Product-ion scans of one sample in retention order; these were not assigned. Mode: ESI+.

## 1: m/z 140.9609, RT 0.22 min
mz = 55.946, i = 13 | mz = 71.940, i = 5 | mz = 82.014, i = 17 | mz = 96.972, i = 6 | mz = 99.935, i = 5 | mz = 100.024, i = 100 | mz = 101.025, i = 4 | mz = 112.967, i = 25 | mz = 116.972, i = 3 | mz = 117.946, i = 14 | mz = 118.035, i = 34 | mz = 130.977, i = 6 | mz = 135.956, i = 11

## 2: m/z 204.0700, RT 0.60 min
mz = 52.020, i = 34 | mz = 64.922, i = 40 | mz = 81.034, i = 63 | mz = 85.029, i = 87 | mz = 86.096, i = 67 | mz = 90.948, i = 59 | mz = 96.044, i = 100 | mz = 97.028, i = 94 | mz = 109.029, i = 54 | mz = 114.055, i = 76 | mz = 120.081, i = 86 | mz = 126.055, i = 63 | mz = 132.102, i = 59 | mz = 177.054, i = 79

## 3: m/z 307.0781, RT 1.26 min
mz = 50.910, i = 5 | mz = 92.942, i = 7 | mz = 185.041, i = 11 | mz = 204.093, i = 7 | mz = 307.078, i = 100

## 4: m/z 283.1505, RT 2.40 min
mz = 87.044, i = 5 | mz = 89.060, i = 6 | mz = 154.840, i = 4 | mz = 181.049, i = 5 | mz = 215.060, i = 7 | mz = 243.054, i = 7 | mz = 261.065, i = 17 | mz = 265.107, i = 5 | mz = 265.141, i = 10 | mz = 283.152, i = 100

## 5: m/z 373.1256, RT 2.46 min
mz = 67.091, i = 5 | mz = 137.060, i = 27 | mz = 325.035, i = 7 | mz = 373.126, i = 100

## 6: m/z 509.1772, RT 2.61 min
mz = 131.147, i = 3 | mz = 165.796, i = 3 | mz = 175.036, i = 70 | mz = 509.179, i = 100

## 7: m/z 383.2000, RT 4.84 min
mz = 67.055, i = 19 | mz = 81.070, i = 20 | mz = 95.086, i = 16 | mz = 109.101, i = 22 | mz = 121.028, i = 21 | mz = 167.106, i = 16 | mz = 195.100, i = 18 | mz = 217.086, i = 21 | mz = 237.110, i = 15 | mz = 273.184, i = 18 | mz = 301.179, i = 15 | mz = 319.191, i = 23 | mz = 365.193, i = 16 | mz = 383.202, i = 100

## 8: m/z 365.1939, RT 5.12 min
mz = 81.070, i = 13 | mz = 93.070, i = 12 | mz = 95.085, i = 15 | mz = 105.070, i = 12 | mz = 107.085, i = 12 | mz = 121.101, i = 14 | mz = 149.096, i = 12 | mz = 173.133, i = 12 | mz = 175.112, i = 12 | mz = 285.185, i = 14 | mz = 291.194, i = 12 | mz = 301.178, i = 12 | mz = 347.185, i = 14 | mz = 365.193, i = 100

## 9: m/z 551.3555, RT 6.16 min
mz = 67.055, i = 9 | mz = 91.054, i = 9 | mz = 93.070, i = 9 | mz = 95.085, i = 16 | mz = 97.101, i = 11 | mz = 105.033, i = 10 | mz = 107.085, i = 11 | mz = 109.101, i = 10 | mz = 125.096, i = 9 | mz = 135.117, i = 8 | mz = 184.172, i = 7 | mz = 260.131, i = 7 | mz = 335.219, i = 11 | mz = 551.360, i = 100

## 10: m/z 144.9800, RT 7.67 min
mz = 62.929, i = 20 | mz = 103.955, i = 11 | mz = 121.966, i = 100 | mz = 144.982, i = 5

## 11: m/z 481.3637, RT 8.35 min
mz = 50.766, i = 3 | mz = 58.380, i = 3 | mz = 110.174, i = 4 | mz = 111.574, i = 3 | mz = 397.309, i = 18 | mz = 449.138, i = 5 | mz = 481.368, i = 100

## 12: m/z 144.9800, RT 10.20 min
mz = 62.929, i = 19 | mz = 103.955, i = 12 | mz = 121.966, i = 100 | mz = 144.982, i = 6

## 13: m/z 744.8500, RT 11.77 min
mz = 64.978, i = 58 | mz = 90.977, i = 6 | mz = 158.964, i = 7 | mz = 200.952, i = 100 | mz = 226.951, i = 4 | mz = 336.927, i = 23 | mz = 404.917, i = 5

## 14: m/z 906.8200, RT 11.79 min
mz = 90.977, i = 48 | mz = 158.964, i = 61 | mz = 226.952, i = 100 | mz = 294.938, i = 5 | mz = 362.926, i = 14 | mz = 430.914, i = 11

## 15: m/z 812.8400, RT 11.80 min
mz = 64.978, i = 56 | mz = 90.977, i = 14 | mz = 158.965, i = 8 | mz = 200.952, i = 100 | mz = 226.950, i = 11 | mz = 336.927, i = 28 | mz = 404.916, i = 5

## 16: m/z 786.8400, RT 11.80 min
mz = 64.978, i = 29 | mz = 70.940, i = 5 | mz = 90.977, i = 21 | mz = 102.029, i = 6 | mz = 158.964, i = 7 | mz = 174.953, i = 100 | mz = 200.952, i = 43 | mz = 226.952, i = 10 | mz = 242.941, i = 21 | mz = 310.928, i = 25 | mz = 378.916, i = 24 | mz = 526.902, i = 6

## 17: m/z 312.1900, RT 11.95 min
mz = 84.960, i = 34 | mz = 174.900, i = 36 | mz = 189.114, i = 20 | mz = 192.911, i = 44 | mz = 210.921, i = 16 | mz = 220.907, i = 19 | mz = 230.141, i = 6 | mz = 238.917, i = 8 | mz = 247.872, i = 7 | mz = 247.904, i = 6 | mz = 248.900, i = 100 | mz = 254.140, i = 9 | mz = 266.910, i = 52 | mz = 312.193, i = 9

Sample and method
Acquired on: Q Exactive
Preparation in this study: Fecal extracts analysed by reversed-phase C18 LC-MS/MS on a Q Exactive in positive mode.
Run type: medium control
Data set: ONR Primary - Rat - fecal
